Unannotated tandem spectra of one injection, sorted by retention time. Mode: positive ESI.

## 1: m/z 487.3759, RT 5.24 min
487.376 = 100
90.977 = 12
91.889 = 9
158.965 = 7
226.952 = 7
354.791 = 7
286.161 = 6
135.117 = 6
371.800 = 6
348.288 = 6
226.927 = 6
271.216 = 6
95.086 = 6
80.948 = 6
155.845 = 5
187.076 = 5
202.911 = 5
99.076 = 5
56.988 = 4
57.903 = 4

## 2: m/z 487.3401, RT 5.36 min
487.340 = 100
337.272 = 20
90.977 = 10
91.888 = 9
81.070 = 7
222.919 = 6
93.070 = 6
151.156 = 6
105.965 = 5
79.954 = 5

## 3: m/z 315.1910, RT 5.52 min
315.191 = 100
83.086 = 5
299.259 = 5
95.086 = 4
81.070 = 4
64.978 = 4
123.117 = 3
149.060 = 3
85.065 = 3
93.070 = 3
208.207 = 3
142.147 = 3
121.102 = 3
69.070 = 2
147.117 = 2
56.085 = 2
56.063 = 2

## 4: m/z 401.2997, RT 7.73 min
401.301 = 100
129.055 = 17
201.113 = 12
101.060 = 11
111.044 = 10
399.049 = 10
293.938 = 9
110.103 = 8
271.947 = 8
273.999 = 8
147.065 = 8
87.895 = 7
140.083 = 7
53.989 = 6
56.905 = 6

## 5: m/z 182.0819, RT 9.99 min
113.964 = 100
131.975 = 29
141.959 = 23
159.969 = 18
72.937 = 8
90.948 = 5
182.082 = 3
56.943 = 2

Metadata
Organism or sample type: Homo sapiens
Instrument: Q Exactive
Preparation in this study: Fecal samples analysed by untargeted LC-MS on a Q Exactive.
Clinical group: inflammatory bowel disease
Material: feces
Study: IBD Stool Samples Metabolomics
Tags: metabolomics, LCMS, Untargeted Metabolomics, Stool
